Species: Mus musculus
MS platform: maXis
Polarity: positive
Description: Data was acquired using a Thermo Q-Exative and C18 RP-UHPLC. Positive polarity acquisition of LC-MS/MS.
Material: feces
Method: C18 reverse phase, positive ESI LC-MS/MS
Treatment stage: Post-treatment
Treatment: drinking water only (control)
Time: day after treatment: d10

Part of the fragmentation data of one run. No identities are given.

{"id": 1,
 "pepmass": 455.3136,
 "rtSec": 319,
 "mz_array": [107.0840, 149.0947, 187.1501, 189.1278, 201.1668, 317.1801, 335.1884, 351.1594, 353.2005, 455.3148],
 "intensity_array": [22, 65, 15, 19, 22, 20, 22, 16, 22, 100]}

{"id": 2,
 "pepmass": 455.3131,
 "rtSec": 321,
 "mz_array": [105.0700, 143.0865, 149.0955, 175.1159, 189.1280, 197.1355, 229.1569, 231.0965, 335.1873, 455.3114],
 "intensity_array": [14, 14, 25, 13, 25, 19, 15, 14, 26, 100]}

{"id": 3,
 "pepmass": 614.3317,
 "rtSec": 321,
 "mz_array": [162.0548, 163.0576, 164.0335, 188.0338, 206.0446, 224.0555, 355.2626, 472.2791, 473.2804, 490.2875],
 "intensity_array": [100, 14, 5, 6, 19, 9, 13, 6, 6, 8]}

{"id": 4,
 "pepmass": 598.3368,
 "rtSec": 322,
 "mz_array": [131.0714, 146.0601, 147.0629, 162.0547, 190.0503, 191.0520, 208.0587, 238.0882, 355.2597, 481.2419],
 "intensity_array": [6, 100, 9, 6, 29, 6, 8, 9, 9, 7]}

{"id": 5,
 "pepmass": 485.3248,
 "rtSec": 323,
 "mz_array": [95.0829, 160.1201, 171.1166, 184.1218, 209.1326, 335.1923, 428.2115, 467.3227, 483.3058, 485.3245],
 "intensity_array": [11, 7, 8, 9, 8, 9, 7, 7, 7, 100]}

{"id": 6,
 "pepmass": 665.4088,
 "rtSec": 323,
 "mz_array": [251.1321, 471.2797, 489.2952, 491.2955, 567.2222, 569.2465, 587.2632, 593.3870, 594.3965, 665.4088],
 "intensity_array": [3, 5, 3, 3, 3, 5, 3, 25, 4, 100]}

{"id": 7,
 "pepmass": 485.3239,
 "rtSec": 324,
 "mz_array": [145.1008, 157.0973, 159.1185, 160.0782, 209.1158, 405.1084, 468.3151, 479.2817, 483.3097, 485.3238],
 "intensity_array": [20, 20, 19, 19, 18, 18, 21, 18, 26, 100]}

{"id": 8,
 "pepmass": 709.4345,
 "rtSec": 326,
 "mz_array": [94.0699, 161.1326, 183.0980, 357.2794, 432.2276, 437.2762, 449.2663, 637.4120, 638.4124, 709.4349],
 "intensity_array": [4, 4, 4, 12, 4, 4, 5, 11, 11, 100]}

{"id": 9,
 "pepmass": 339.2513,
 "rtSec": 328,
 "mz_array": [121.1006, 133.0669, 153.0713, 200.1025, 253.1174, 269.9390, 321.2239, 322.2206, 337.2091, 339.2492],
 "intensity_array": [19, 10, 10, 10, 15, 10, 21, 12, 20, 100]}

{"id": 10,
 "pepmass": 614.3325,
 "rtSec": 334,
 "mz_array": [162.0549, 163.0599, 164.0339, 199.1516, 206.0454, 207.0492, 213.1631, 224.0561, 355.2625, 356.2646],
 "intensity_array": [100, 6, 6, 4, 25, 6, 5, 5, 32, 9]}

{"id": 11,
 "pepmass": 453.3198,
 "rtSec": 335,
 "mz_array": [107.0819, 145.1015, 149.0982, 175.1474, 227.1833, 277.2138, 351.2104, 447.2367, 448.2538, 453.3182],
 "intensity_array": [8, 8, 8, 10, 9, 10, 9, 14, 8, 100]}

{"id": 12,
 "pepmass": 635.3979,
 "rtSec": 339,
 "mz_array": [246.0372, 247.0426, 337.2340, 353.1962, 354.2086, 413.2652, 563.3774, 564.3781, 565.3816, 635.3978],
 "intensity_array": [7, 1, 1, 1, 1, 1, 26, 9, 2, 100]}

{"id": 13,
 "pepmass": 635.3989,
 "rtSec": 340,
 "mz_array": [246.0374, 247.0418, 353.2013, 413.2726, 563.3777, 564.3813, 565.3795, 635.3989],
 "intensity_array": [3, 1, 1, 1, 25, 8, 1, 100]}

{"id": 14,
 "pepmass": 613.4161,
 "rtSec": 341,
 "mz_array": [103.0743, 131.0693, 144.0437, 162.0554, 163.0587, 206.0464, 223.1636, 224.0584, 337.2348, 355.2628],
 "intensity_array": [21, 65, 10, 100, 16, 14, 9, 25, 11, 32]}

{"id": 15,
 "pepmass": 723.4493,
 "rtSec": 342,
 "mz_array": [331.1910, 333.2027, 334.2445, 335.2208, 337.2343, 356.2635, 492.8377, 651.4290, 652.4338, 723.4504],
 "intensity_array": [5, 11, 4, 13, 30, 4, 4, 14, 5, 100]}

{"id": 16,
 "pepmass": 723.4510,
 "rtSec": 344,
 "mz_array": [333.2019, 334.2100, 335.2195, 337.2365, 338.2348, 413.2650, 429.2278, 465.2561, 651.4299, 723.4474],
 "intensity_array": [26, 7, 23, 59, 8, 12, 8, 8, 13, 100]}

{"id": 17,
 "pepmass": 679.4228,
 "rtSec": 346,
 "mz_array": [142.9391, 367.1766, 420.1457, 471.2034, 607.3997, 621.4066, 663.4193, 677.3764, 677.4193, 679.4232],
 "intensity_array": [4, 4, 3, 4, 5, 5, 3, 4, 5, 100]}

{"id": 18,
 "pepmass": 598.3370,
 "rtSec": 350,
 "mz_array": [146.0599, 147.0627, 162.0544, 190.0504, 199.1503, 208.0598, 213.1645, 337.2582, 355.2631, 356.2655],
 "intensity_array": [100, 12, 7, 33, 6, 15, 6, 5, 49, 14]}

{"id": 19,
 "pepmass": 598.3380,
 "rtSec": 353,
 "mz_array": [146.0603, 147.0640, 162.0540, 190.0503, 191.0538, 208.0595, 227.1822, 245.1530, 355.2627, 356.2660],
 "intensity_array": [100, 15, 4, 25, 4, 8, 3, 3, 44, 10]}

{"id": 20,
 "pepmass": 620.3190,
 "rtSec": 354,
 "mz_array": [230.0431, 231.0461, 393.9727, 413.2661, 455.9908, 475.9962, 477.9885, 540.0058, 558.0148, 620.3179],
 "intensity_array": [100, 19, 7, 25, 7, 6, 17, 26, 11, 45]}

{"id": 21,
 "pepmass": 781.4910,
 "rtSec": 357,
 "mz_array": [86.1016, 103.0756, 355.1205, 355.2688, 357.2838, 373.1288, 413.2769, 709.4677, 710.4652, 781.4904],
 "intensity_array": [4, 4, 4, 7, 6, 4, 4, 7, 5, 100]}

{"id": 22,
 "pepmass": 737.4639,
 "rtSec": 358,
 "mz_array": [161.8587, 185.1265, 301.6794, 345.2132, 351.1853, 510.1224, 523.7585, 665.4425, 735.4580, 737.4622],
 "intensity_array": [3, 5, 4, 3, 4, 3, 3, 10, 4, 100]}

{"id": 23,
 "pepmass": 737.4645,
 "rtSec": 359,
 "mz_array": [130.1476, 205.1249, 215.1411, 227.1846, 335.0383, 387.2175, 527.8278, 665.4432, 666.4346, 737.4633],
 "intensity_array": [5, 7, 6, 5, 5, 5, 4, 12, 8, 100]}

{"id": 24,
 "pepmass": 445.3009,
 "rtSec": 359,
 "mz_array": [95.0834, 147.1156, 153.0989, 157.1027, 206.1198, 235.1041, 306.2775, 351.1886, 427.2932, 445.3036],
 "intensity_array": [9, 6, 8, 6, 6, 9, 6, 7, 6, 100]}

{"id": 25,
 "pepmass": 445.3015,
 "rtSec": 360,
 "mz_array": [85.0274, 95.0884, 135.0788, 145.0986, 159.1168, 171.1157, 174.1301, 201.1245, 443.2774, 445.3013],
 "intensity_array": [12, 8, 13, 7, 7, 8, 14, 7, 9, 100]}

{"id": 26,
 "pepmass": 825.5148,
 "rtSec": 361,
 "mz_array": [335.2213, 357.2790, 396.2585, 432.2519, 437.2643, 449.2584, 450.2593, 467.2640, 823.5307, 825.5200],
 "intensity_array": [12, 10, 10, 10, 15, 16, 10, 21, 31, 100]}

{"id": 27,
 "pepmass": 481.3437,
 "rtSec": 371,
 "mz_array": [149.0949, 161.1337, 191.1058, 414.2306, 431.2548, 435.2438, 437.2628, 438.2693, 447.2384, 481.3464],
 "intensity_array": [13, 11, 10, 10, 9, 21, 50, 13, 12, 100]}

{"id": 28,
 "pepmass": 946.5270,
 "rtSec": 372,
 "mz_array": [263.1389, 287.1724, 315.1704, 384.2260, 412.2212, 462.2405, 525.3121, 541.3353, 569.3265, 716.3975],
 "intensity_array": [85, 77, 97, 45, 48, 100, 43, 51, 43, 57]}

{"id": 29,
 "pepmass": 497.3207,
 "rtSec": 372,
 "mz_array": [161.1262, 213.0875, 253.1902, 333.9658, 431.2464, 461.2926, 461.7914, 495.2939, 495.3428, 497.3201],
 "intensity_array": [6, 6, 6, 6, 9, 21, 10, 9, 10, 100]}

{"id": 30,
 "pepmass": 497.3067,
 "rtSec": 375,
 "mz_array": [95.0868, 219.1017, 363.1501, 429.2302, 431.2426, 437.2598, 461.2911, 461.7920, 462.2944, 497.3040],
 "intensity_array": [9, 10, 10, 10, 14, 9, 22, 14, 14, 100]}

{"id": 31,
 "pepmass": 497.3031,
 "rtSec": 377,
 "mz_array": [159.1162, 186.0799, 354.9944, 389.8598, 431.2562, 449.2616, 449.8277, 461.2884, 461.8116, 462.2875],
 "intensity_array": [97, 61, 59, 61, 66, 67, 59, 100, 69, 78]}

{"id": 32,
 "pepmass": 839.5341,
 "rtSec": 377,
 "mz_array": [161.1287, 187.1417, 409.6583, 437.0683, 481.3033, 495.0992, 618.7449, 648.7466, 768.5265, 839.5325],
 "intensity_array": [8, 7, 8, 7, 7, 9, 8, 8, 9, 100]}

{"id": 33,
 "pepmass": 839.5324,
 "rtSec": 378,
 "mz_array": [86.0998, 291.2267, 308.1257, 423.8581, 503.8117, 563.0970, 598.3372, 638.9310, 651.7023, 839.5305],
 "intensity_array": [8, 9, 8, 9, 9, 10, 9, 9, 8, 100]}

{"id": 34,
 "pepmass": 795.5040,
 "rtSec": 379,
 "mz_array": [146.0937, 259.0826, 277.2267, 557.4036, 599.2761, 621.2368, 621.7571, 693.0805, 738.4957, 795.5079],
 "intensity_array": [5, 5, 5, 5, 6, 5, 6, 5, 5, 100]}

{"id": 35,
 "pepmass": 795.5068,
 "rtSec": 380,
 "mz_array": [119.0791, 149.0182, 225.1787, 371.3004, 490.3696, 555.2004, 598.3379, 667.4994, 737.4927, 795.5080],
 "intensity_array": [4, 4, 4, 4, 4, 4, 4, 5, 5, 100]}

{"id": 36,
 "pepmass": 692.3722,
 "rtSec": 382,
 "mz_array": [247.2160, 301.1379, 349.2018, 383.3620, 448.5305, 549.3170, 551.2350, 551.2957, 690.3690, 692.3735],
 "intensity_array": [9, 9, 11, 9, 10, 9, 9, 9, 14, 100]}

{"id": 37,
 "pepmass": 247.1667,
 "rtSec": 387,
 "mz_array": [100.9734, 124.0881, 149.0976, 169.0568, 170.9047, 205.0596, 215.0888, 223.0209, 227.0917, 245.0826],
 "intensity_array": [11, 100, 18, 11, 12, 12, 12, 12, 12, 13]}

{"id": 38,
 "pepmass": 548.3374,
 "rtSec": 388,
 "mz_array": [201.0979, 213.1660, 220.0326, 230.1184, 324.0966, 371.2296, 512.3242, 512.8251, 513.3247, 548.3320],
 "intensity_array": [9, 9, 11, 12, 10, 9, 64, 38, 20, 100]}

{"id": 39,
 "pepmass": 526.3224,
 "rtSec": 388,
 "mz_array": [160.0581, 174.0874, 183.8602, 230.1274, 249.1124, 471.3075, 490.3096, 490.8114, 491.3136, 526.3193],
 "intensity_array": [8, 8, 8, 9, 11, 9, 44, 32, 13, 100]}

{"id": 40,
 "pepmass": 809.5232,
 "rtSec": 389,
 "mz_array": [145.9352, 169.1007, 335.2233, 411.1728, 600.7953, 698.3344, 737.5035, 738.5054, 739.5089, 809.5221],
 "intensity_array": [2, 2, 2, 1, 1, 1, 12, 3, 2, 100]}

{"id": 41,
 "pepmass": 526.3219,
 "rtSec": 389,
 "mz_array": [132.0620, 151.1099, 189.1104, 194.0854, 319.0808, 369.1924, 490.3134, 490.8094, 491.3195, 526.3226],
 "intensity_array": [10, 8, 8, 8, 9, 17, 35, 11, 10, 100]}

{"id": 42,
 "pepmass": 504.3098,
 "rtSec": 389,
 "mz_array": [117.0872, 123.1150, 158.1023, 199.1417, 468.2975, 468.8004, 469.0657, 469.3025, 501.3505, 504.3092],
 "intensity_array": [18, 14, 14, 14, 54, 41, 13, 28, 23, 100]}

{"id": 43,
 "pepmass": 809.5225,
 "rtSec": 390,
 "mz_array": [129.0997, 144.8349, 337.2362, 369.1983, 650.9612, 737.5060, 738.5087, 739.5028, 807.4890, 809.5233],
 "intensity_array": [1, 1, 1, 1, 1, 10, 4, 1, 1, 100]}

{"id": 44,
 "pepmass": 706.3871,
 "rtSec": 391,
 "mz_array": [203.1791, 228.1533, 336.1797, 410.0568, 412.0438, 473.0522, 510.2798, 593.3068, 597.8702, 706.3871],
 "intensity_array": [3, 3, 3, 3, 3, 3, 3, 4, 3, 100]}

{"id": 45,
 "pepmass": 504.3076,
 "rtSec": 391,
 "mz_array": [119.0810, 136.0809, 249.0979, 329.2038, 333.1344, 426.8303, 468.2967, 484.3126, 502.3668, 504.3056],
 "intensity_array": [18, 14, 14, 16, 16, 17, 45, 24, 18, 100]}

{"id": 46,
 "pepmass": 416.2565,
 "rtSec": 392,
 "mz_array": [119.0849, 171.1179, 245.0709, 269.9389, 301.9075, 322.9024, 332.1592, 349.0753, 382.1910, 416.2541],
 "intensity_array": [34, 35, 29, 27, 26, 46, 31, 29, 32, 100]}

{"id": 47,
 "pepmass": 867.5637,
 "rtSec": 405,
 "mz_array": [157.0992, 483.4299, 561.0143, 609.3483, 650.9772, 669.1437, 795.5392, 796.5385, 796.5884, 867.5660],
 "intensity_array": [1, 1, 1, 1, 1, 1, 5, 3, 2, 100]}

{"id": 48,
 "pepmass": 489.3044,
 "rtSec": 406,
 "mz_array": [232.9319, 333.1701, 337.2057, 351.1825, 352.1882, 353.2049, 446.8523, 453.2995, 487.2405, 489.3032],
 "intensity_array": [14, 13, 24, 21, 16, 12, 16, 14, 14, 100]}

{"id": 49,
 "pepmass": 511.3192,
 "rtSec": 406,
 "mz_array": [291.1320, 303.9908, 355.2155, 374.3542, 419.2217, 475.3077, 475.8154, 482.3203, 509.3240, 511.3127],
 "intensity_array": [13, 9, 13, 9, 10, 21, 16, 10, 11, 100]}

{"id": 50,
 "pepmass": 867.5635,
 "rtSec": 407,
 "mz_array": [111.0807, 120.0833, 258.1810, 447.1799, 574.8401, 636.7220, 795.5389, 796.5488, 797.5598, 867.5651],
 "intensity_array": [1, 1, 1, 1, 1, 1, 4, 2, 2, 100]}

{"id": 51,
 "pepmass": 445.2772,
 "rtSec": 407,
 "mz_array": [147.1160, 153.0639, 174.0908, 231.1208, 231.9284, 409.2601, 409.7695, 410.2668, 419.1820, 445.2778],
 "intensity_array": [13, 11, 10, 12, 12, 16, 13, 11, 12, 100]}

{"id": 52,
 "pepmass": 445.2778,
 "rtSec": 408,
 "mz_array": [107.0847, 155.0056, 159.1138, 180.1138, 288.0938, 299.9041, 337.2050, 409.2704, 409.7566, 445.2750],
 "intensity_array": [13, 10, 12, 10, 10, 10, 20, 14, 12, 100]}

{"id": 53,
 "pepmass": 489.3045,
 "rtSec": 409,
 "mz_array": [112.9892, 261.1041, 319.1952, 337.2054, 338.2084, 351.1778, 355.2109, 460.3040, 487.3752, 489.3023],
 "intensity_array": [11, 16, 13, 28, 13, 13, 26, 13, 23, 100]}

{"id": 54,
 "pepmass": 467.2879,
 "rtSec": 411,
 "mz_array": [105.0733, 149.0956, 181.0808, 247.0939, 280.9314, 309.2816, 330.8633, 401.2762, 446.2090, 467.2903],
 "intensity_array": [14, 15, 13, 14, 15, 15, 16, 15, 14, 100]}

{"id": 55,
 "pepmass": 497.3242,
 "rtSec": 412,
 "mz_array": [123.0841, 327.1852, 333.8096, 363.1461, 367.2338, 371.1988, 373.3544, 410.8904, 481.3161, 497.3233],
 "intensity_array": [14, 14, 14, 14, 13, 15, 14, 13, 17, 100]}

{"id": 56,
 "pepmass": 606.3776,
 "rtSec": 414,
 "mz_array": [87.0542, 229.1596, 259.1493, 338.2441, 569.1713, 570.3676, 570.8636, 570.8701, 571.3756, 606.3709],
 "intensity_array": [7, 7, 7, 7, 7, 34, 24, 20, 13, 100]}

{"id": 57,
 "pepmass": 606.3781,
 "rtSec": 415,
 "mz_array": [175.1408, 201.0991, 332.2461, 345.2379, 479.1423, 570.3668, 570.8681, 571.3688, 571.8557, 606.3781],
 "intensity_array": [8, 6, 6, 6, 6, 36, 29, 15, 8, 100]}

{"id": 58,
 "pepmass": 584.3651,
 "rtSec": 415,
 "mz_array": [131.0687, 174.0952, 189.0931, 189.8300, 548.0956, 548.3485, 548.8564, 549.3564, 549.8564, 584.3619],
 "intensity_array": [8, 6, 6, 6, 7, 58, 31, 18, 14, 100]}

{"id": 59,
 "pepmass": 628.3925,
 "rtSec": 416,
 "mz_array": [117.1001, 301.1652, 313.2117, 414.2905, 441.1507, 446.8517, 592.3736, 592.8795, 593.3777, 628.3865],
 "intensity_array": [10, 10, 15, 10, 12, 10, 54, 30, 38, 100]}

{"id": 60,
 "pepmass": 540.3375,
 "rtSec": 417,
 "mz_array": [276.0747, 337.2127, 341.8666, 359.3001, 385.2221, 504.3257, 504.8286, 505.3317, 521.2653, 540.3344],
 "intensity_array": [7, 8, 6, 7, 6, 56, 55, 14, 9, 100]}

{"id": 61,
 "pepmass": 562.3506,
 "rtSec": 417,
 "mz_array": [117.0937, 180.0685, 182.0848, 207.0715, 301.1424, 303.1420, 526.3409, 526.8469, 527.3369, 562.3508],
 "intensity_array": [7, 10, 7, 7, 7, 7, 50, 45, 14, 100]}

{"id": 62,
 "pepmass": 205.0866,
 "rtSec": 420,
 "mz_array": [105.0693, 121.0279, 128.9869, 133.0623, 148.9938, 149.0253, 165.1124, 170.9762, 189.0066, 192.9627],
 "intensity_array": [17, 29, 16, 16, 16, 100, 15, 25, 17, 17]}

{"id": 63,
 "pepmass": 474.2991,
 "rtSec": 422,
 "mz_array": [195.1031, 201.0963, 261.0476, 337.1230, 390.7848, 430.2914, 438.2888, 438.7903, 439.2885, 474.2961],
 "intensity_array": [13, 10, 13, 10, 10, 14, 57, 23, 24, 100]}

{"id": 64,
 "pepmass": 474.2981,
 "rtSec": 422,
 "mz_array": [145.1030, 180.9552, 219.0898, 253.0828, 279.0565, 281.0748, 438.2893, 438.7871, 439.3040, 474.2982],
 "intensity_array": [13, 14, 14, 14, 24, 13, 58, 25, 27, 100]}

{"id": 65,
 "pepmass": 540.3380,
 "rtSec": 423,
 "mz_array": [84.0808, 145.1054, 301.1446, 303.1765, 476.2834, 497.3629, 504.3265, 511.3318, 537.1095, 540.3364],
 "intensity_array": [10, 10, 33, 10, 9, 16, 9, 15, 10, 100]}

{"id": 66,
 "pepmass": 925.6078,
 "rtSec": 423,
 "mz_array": [164.9183, 243.0886, 301.1411, 427.2741, 679.6519, 712.8929, 853.5934, 922.0007, 923.0115, 925.6062],
 "intensity_array": [6, 4, 20, 4, 4, 4, 4, 6, 4, 100]}

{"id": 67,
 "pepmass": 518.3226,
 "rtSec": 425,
 "mz_array": [121.0284, 144.0751, 259.1432, 317.1589, 380.2579, 482.3094, 489.3207, 491.2919, 511.2547, 518.3214],
 "intensity_array": [9, 8, 10, 14, 8, 11, 8, 9, 8, 100]}

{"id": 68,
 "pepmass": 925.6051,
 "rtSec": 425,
 "mz_array": [107.9642, 216.0928, 301.1425, 302.1446, 332.7354, 666.7332, 854.5831, 922.0140, 923.0259, 925.6071],
 "intensity_array": [4, 4, 20, 8, 4, 6, 8, 10, 8, 100]}

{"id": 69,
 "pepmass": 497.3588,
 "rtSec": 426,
 "mz_array": [109.9437, 124.0365, 201.1497, 273.1851, 353.9949, 420.1821, 449.2556, 466.8505, 495.3117, 497.3596],
 "intensity_array": [17, 24, 20, 17, 17, 18, 54, 20, 39, 100]}

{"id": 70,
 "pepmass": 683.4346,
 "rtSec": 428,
 "mz_array": [321.1794, 350.1793, 443.3499, 545.2256, 546.1823, 643.9209, 645.4072, 679.9104, 680.4184, 683.4319],
 "intensity_array": [3, 3, 3, 3, 3, 4, 3, 6, 3, 100]}

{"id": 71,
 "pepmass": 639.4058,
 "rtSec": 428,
 "mz_array": [245.1635, 357.2363, 599.8874, 600.3788, 600.4202, 635.8959, 636.3956, 636.8962, 636.9388, 639.4088],
 "intensity_array": [4, 4, 7, 3, 5, 9, 11, 3, 3, 100]}

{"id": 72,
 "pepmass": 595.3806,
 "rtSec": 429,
 "mz_array": [149.1331, 215.0917, 301.1328, 319.2223, 555.8520, 556.3578, 591.8780, 592.3754, 592.8669, 595.3825],
 "intensity_array": [3, 3, 6, 5, 5, 3, 4, 5, 3, 100]}

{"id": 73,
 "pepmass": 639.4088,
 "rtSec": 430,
 "mz_array": [211.0323, 339.2211, 355.2241, 357.2300, 358.2359, 375.2392, 635.9044, 636.3962, 636.8966, 639.4105],
 "intensity_array": [5, 10, 7, 9, 9, 12, 7, 12, 8, 100]}

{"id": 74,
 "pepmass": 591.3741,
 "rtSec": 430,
 "mz_array": [223.7697, 291.2293, 313.2095, 339.2217, 509.2627, 555.3590, 555.8677, 556.3660, 589.4019, 591.3711],
 "intensity_array": [6, 7, 6, 6, 6, 40, 33, 9, 8, 100]}

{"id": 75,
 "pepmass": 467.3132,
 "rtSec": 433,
 "mz_array": [93.0641, 95.0926, 161.1362, 317.2475, 339.2251, 348.0247, 353.8679, 357.2294, 464.3165, 467.3097],
 "intensity_array": [9, 9, 8, 19, 21, 8, 10, 16, 11, 100]}

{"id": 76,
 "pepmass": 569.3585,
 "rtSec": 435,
 "mz_array": [140.0730, 301.1393, 303.1880, 361.1852, 511.9831, 533.3481, 533.8455, 540.3571, 560.6417, 569.3594],
 "intensity_array": [4, 11, 4, 3, 4, 5, 7, 4, 4, 100]}

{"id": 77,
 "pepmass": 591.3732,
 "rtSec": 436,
 "mz_array": [157.1463, 165.1380, 265.1136, 291.2256, 311.2512, 321.2404, 357.2349, 555.3638, 589.3904, 591.3715],
 "intensity_array": [4, 4, 4, 6, 5, 4, 8, 4, 6, 100]}

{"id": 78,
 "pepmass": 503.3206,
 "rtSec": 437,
 "mz_array": [99.0768, 153.0616, 201.0948, 259.1437, 385.2173, 416.1749, 467.3084, 467.8077, 501.3272, 503.3184],
 "intensity_array": [9, 9, 13, 12, 10, 9, 75, 34, 9, 100]}

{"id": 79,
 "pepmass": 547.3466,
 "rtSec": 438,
 "mz_array": [133.0258, 317.1532, 342.2678, 345.2406, 457.2373, 474.2646, 518.3378, 518.8450, 529.9929, 547.3456],
 "intensity_array": [4, 4, 4, 4, 4, 4, 5, 4, 4, 100]}

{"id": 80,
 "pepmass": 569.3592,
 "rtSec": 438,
 "mz_array": [195.1174, 291.2270, 301.1415, 303.1400, 327.2398, 339.2184, 533.3586, 540.8526, 541.3631, 569.3582],
 "intensity_array": [4, 4, 7, 7, 4, 5, 8, 8, 4, 100]}

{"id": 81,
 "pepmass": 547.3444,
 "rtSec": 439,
 "mz_array": [185.1024, 236.0749, 262.9786, 343.2276, 345.2375, 365.8564, 433.2417, 511.3291, 518.3307, 547.3456],
 "intensity_array": [4, 5, 4, 4, 5, 4, 4, 5, 5, 100]}

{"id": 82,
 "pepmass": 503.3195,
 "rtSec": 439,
 "mz_array": [108.0862, 158.0850, 305.3718, 329.9134, 464.8262, 467.3086, 467.8083, 501.3432, 501.6769, 503.3206],
 "intensity_array": [13, 13, 12, 12, 14, 51, 45, 24, 12, 100]}

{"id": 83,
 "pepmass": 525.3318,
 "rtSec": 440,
 "mz_array": [87.0821, 163.0750, 269.0152, 418.8387, 481.3590, 482.3673, 487.3271, 496.3321, 496.8304, 525.3300],
 "intensity_array": [6, 6, 6, 6, 12, 19, 8, 9, 7, 100]}

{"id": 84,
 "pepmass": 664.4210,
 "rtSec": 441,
 "mz_array": [117.0957, 246.0855, 321.2076, 346.1877, 346.2697, 628.4061, 628.9070, 629.4117, 629.9046, 664.4154],
 "intensity_array": [8, 7, 8, 7, 10, 36, 36, 14, 11, 100]}

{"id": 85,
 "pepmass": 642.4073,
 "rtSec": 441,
 "mz_array": [131.0698, 339.2215, 345.2415, 346.2688, 357.2343, 606.3893, 606.8938, 607.3969, 639.4015, 642.4033],
 "intensity_array": [17, 10, 13, 12, 12, 34, 34, 20, 11, 100]}

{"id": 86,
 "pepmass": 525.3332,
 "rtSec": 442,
 "mz_array": [130.0842, 161.1136, 243.1071, 252.1317, 383.1851, 482.3650, 496.3214, 496.8309, 497.3360, 525.3325],
 "intensity_array": [6, 5, 8, 5, 6, 8, 17, 7, 9, 100]}

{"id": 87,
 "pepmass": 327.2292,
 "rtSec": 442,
 "mz_array": [52.0395, 105.0754, 109.1033, 132.0117, 147.1191, 221.9030, 224.0879, 301.8315, 308.2826, 327.2281],
 "intensity_array": [10, 10, 17, 10, 11, 10, 10, 9, 9, 100]}

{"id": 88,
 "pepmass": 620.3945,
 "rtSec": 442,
 "mz_array": [297.2374, 321.2397, 322.2431, 415.9684, 477.9915, 540.0045, 558.0143, 584.3804, 584.8821, 620.3923],
 "intensity_array": [16, 55, 18, 15, 20, 25, 18, 32, 33, 100]}

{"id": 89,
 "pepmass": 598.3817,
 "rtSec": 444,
 "mz_array": [221.1928, 297.2382, 301.1388, 321.2438, 562.3703, 562.8684, 563.3701, 595.3660, 596.3875, 598.3780],
 "intensity_array": [6, 6, 6, 12, 32, 16, 7, 7, 10, 100]}

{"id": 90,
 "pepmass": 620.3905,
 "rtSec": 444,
 "mz_array": [297.2393, 321.2390, 393.9750, 455.9888, 477.9936, 540.0066, 584.3796, 584.8797, 585.3829, 620.3904],
 "intensity_array": [17, 33, 22, 16, 23, 50, 39, 41, 17, 100]}

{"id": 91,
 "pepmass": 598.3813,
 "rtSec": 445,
 "mz_array": [131.0715, 301.1371, 321.2338, 322.2504, 562.3668, 562.8695, 563.8654, 595.3762, 596.3795, 598.3794],
 "intensity_array": [12, 8, 11, 7, 30, 40, 9, 7, 7, 100]}

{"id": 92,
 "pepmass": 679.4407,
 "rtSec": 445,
 "mz_array": [89.0635, 98.0562, 117.0902, 143.0176, 337.8938, 343.2191, 612.4337, 676.3930, 677.1998, 679.4382],
 "intensity_array": [6, 6, 6, 6, 6, 7, 5, 6, 6, 100]}

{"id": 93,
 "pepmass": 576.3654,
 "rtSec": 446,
 "mz_array": [117.0915, 169.1033, 276.9010, 288.1545, 297.2385, 301.1367, 323.8355, 540.3568, 540.8644, 576.3630],
 "intensity_array": [8, 8, 8, 8, 37, 8, 9, 27, 24, 100]}

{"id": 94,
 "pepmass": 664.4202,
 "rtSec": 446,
 "mz_array": [99.0846, 131.0728, 188.0703, 343.2167, 567.2750, 628.4062, 635.4111, 649.0660, 662.3989, 664.4182],
 "intensity_array": [6, 5, 5, 13, 5, 9, 6, 7, 29, 100]}

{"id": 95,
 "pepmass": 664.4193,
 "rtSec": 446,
 "mz_array": [117.0893, 337.2617, 345.2399, 584.0492, 603.4108, 628.8705, 635.9189, 636.4141, 662.3948, 664.4163],
 "intensity_array": [6, 5, 5, 5, 6, 4, 6, 5, 19, 100]}

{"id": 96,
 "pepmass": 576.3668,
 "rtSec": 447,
 "mz_array": [131.0769, 184.0274, 301.1424, 305.2083, 325.2133, 492.8901, 540.3507, 540.8537, 547.3694, 576.3657],
 "intensity_array": [5, 5, 12, 5, 6, 5, 18, 12, 8, 100]}

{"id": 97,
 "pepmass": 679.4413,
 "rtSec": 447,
 "mz_array": [118.0928, 367.0282, 495.6037, 521.7272, 565.8315, 634.4113, 641.4084, 677.3961, 677.4553, 679.4380],
 "intensity_array": [6, 6, 6, 8, 6, 6, 7, 6, 6, 100]}

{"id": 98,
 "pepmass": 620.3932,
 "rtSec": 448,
 "mz_array": [347.1656, 455.9847, 475.9908, 477.9902, 540.0058, 558.0145, 584.3804, 591.3779, 591.8951, 620.3907],
 "intensity_array": [7, 6, 6, 8, 15, 8, 8, 10, 13, 100]}

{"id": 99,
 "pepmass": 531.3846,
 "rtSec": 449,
 "mz_array": [139.0795, 154.0837, 321.0971, 348.8708, 419.1926, 462.2446, 496.3283, 496.8299, 497.3341, 531.3848],
 "intensity_array": [3, 4, 3, 3, 3, 4, 21, 19, 5, 100]}

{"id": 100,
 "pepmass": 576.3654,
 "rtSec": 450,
 "mz_array": [224.1057, 297.2430, 375.2261, 433.2476, 491.2826, 540.3546, 540.3685, 547.3605, 547.8619, 576.3646],
 "intensity_array": [3, 3, 3, 3, 3, 4, 4, 10, 4, 100]}

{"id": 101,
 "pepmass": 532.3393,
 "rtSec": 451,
 "mz_array": [140.0659, 277.2020, 345.1825, 411.1483, 496.3280, 496.8358, 497.3253, 497.8284, 498.8174, 532.3400],
 "intensity_array": [11, 10, 10, 12, 100, 20, 26, 13, 10, 97]}

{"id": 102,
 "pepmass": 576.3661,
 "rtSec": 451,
 "mz_array": [297.2316, 301.1434, 317.1551, 375.1992, 433.2392, 540.3561, 547.3706, 547.8611, 548.3541, 576.3661],
 "intensity_array": [3, 4, 3, 3, 3, 3, 9, 5, 4, 100]}

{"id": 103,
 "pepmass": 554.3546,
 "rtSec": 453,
 "mz_array": [121.0723, 133.0853, 176.0841, 190.0659, 301.1413, 314.1959, 437.1769, 525.3551, 551.3507, 554.3522],
 "intensity_array": [10, 7, 7, 6, 10, 8, 7, 12, 14, 100]}

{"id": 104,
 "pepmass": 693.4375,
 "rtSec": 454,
 "mz_array": [131.0671, 141.1174, 329.1916, 372.9095, 385.2327, 563.3192, 657.4277, 657.9276, 658.4433, 693.4362],
 "intensity_array": [10, 7, 7, 7, 8, 7, 47, 24, 10, 100]}

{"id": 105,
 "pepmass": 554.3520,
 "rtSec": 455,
 "mz_array": [89.0578, 90.0644, 117.0915, 317.9351, 389.2188, 516.3289, 525.3522, 525.8448, 526.3497, 554.3536],
 "intensity_array": [4, 6, 4, 5, 6, 4, 7, 8, 4, 100]}

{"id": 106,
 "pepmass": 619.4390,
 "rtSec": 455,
 "mz_array": [309.9499, 372.9437, 393.9700, 415.9678, 475.9919, 477.9904, 540.0059, 558.0182, 584.3721, 619.4391],
 "intensity_array": [12, 13, 15, 16, 22, 11, 53, 12, 13, 100]}

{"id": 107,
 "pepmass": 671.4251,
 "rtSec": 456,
 "mz_array": [117.0905, 163.1158, 488.7724, 635.4145, 635.5016, 635.9103, 636.4137, 668.4021, 669.4178, 671.4251],
 "intensity_array": [12, 8, 7, 29, 8, 21, 27, 22, 8, 100]}

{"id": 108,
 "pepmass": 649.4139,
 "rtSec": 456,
 "mz_array": [233.1803, 348.1064, 412.7785, 448.4963, 613.3970, 613.9038, 614.0283, 614.9130, 646.4113, 649.4147],
 "intensity_array": [10, 9, 9, 9, 83, 55, 9, 13, 11, 100]}

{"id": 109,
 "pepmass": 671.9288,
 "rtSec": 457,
 "mz_array": [108.0882, 117.0887, 175.1356, 634.6265, 635.4085, 635.9193, 642.9289, 668.4050, 669.4044, 671.9280],
 "intensity_array": [10, 17, 10, 10, 25, 31, 18, 10, 10, 100]}

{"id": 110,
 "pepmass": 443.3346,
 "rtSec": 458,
 "mz_array": [109.0660, 146.9986, 151.1246, 180.0658, 191.1869, 234.9444, 252.9090, 286.9309, 389.0971, 443.3330],
 "intensity_array": [3, 3, 4, 3, 3, 3, 3, 3, 3, 100]}

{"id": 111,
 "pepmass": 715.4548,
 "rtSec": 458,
 "mz_array": [119.0768, 186.1234, 205.1707, 420.8513, 479.2269, 671.3255, 686.4515, 712.4560, 713.4271, 715.4492],
 "intensity_array": [7, 7, 6, 7, 8, 6, 12, 12, 13, 100]}

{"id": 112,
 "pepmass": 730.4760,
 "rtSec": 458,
 "mz_array": [90.9817, 108.0820, 133.0861, 199.1195, 254.9998, 550.8149, 567.3346, 727.4399, 727.9720, 730.4761],
 "intensity_array": [6, 5, 5, 5, 5, 5, 6, 7, 7, 100]}

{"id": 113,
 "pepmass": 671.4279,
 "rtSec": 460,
 "mz_array": [117.0883, 196.1291, 333.1547, 347.3279, 348.2864, 349.2947, 449.2334, 635.9153, 642.4090, 671.4249],
 "intensity_array": [5, 3, 5, 4, 29, 7, 4, 6, 5, 100]}

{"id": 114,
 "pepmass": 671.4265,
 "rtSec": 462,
 "mz_array": [115.0740, 175.1383, 348.2864, 391.1941, 642.4217, 642.9247, 643.4238, 668.4064, 669.4154, 671.4288],
 "intensity_array": [5, 4, 20, 4, 7, 7, 6, 4, 4, 100]}

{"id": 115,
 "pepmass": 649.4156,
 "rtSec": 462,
 "mz_array": [289.1319, 303.1862, 317.1887, 331.2132, 348.2930, 614.4029, 620.4127, 620.9056, 621.9134, 649.4149],
 "intensity_array": [3, 3, 3, 3, 4, 4, 3, 3, 3, 100]}

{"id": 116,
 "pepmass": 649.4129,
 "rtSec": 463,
 "mz_array": [117.0915, 133.0831, 233.1768, 347.1724, 348.2837, 405.2133, 592.0388, 620.4069, 620.9185, 649.4147],
 "intensity_array": [4, 5, 4, 4, 3, 4, 3, 4, 6, 100]}

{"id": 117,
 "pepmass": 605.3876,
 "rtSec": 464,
 "mz_array": [273.1792, 323.1995, 375.2003, 433.2413, 449.2005, 547.7033, 569.3757, 576.3907, 576.8857, 605.3887],
 "intensity_array": [3, 2, 2, 3, 3, 2, 3, 5, 5, 100]}

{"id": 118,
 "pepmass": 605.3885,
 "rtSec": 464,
 "mz_array": [103.0375, 108.0855, 117.0873, 317.1568, 331.2371, 375.2012, 576.3843, 576.8881, 603.3882, 605.3866],
 "intensity_array": [2, 3, 5, 3, 3, 3, 9, 4, 2, 100]}
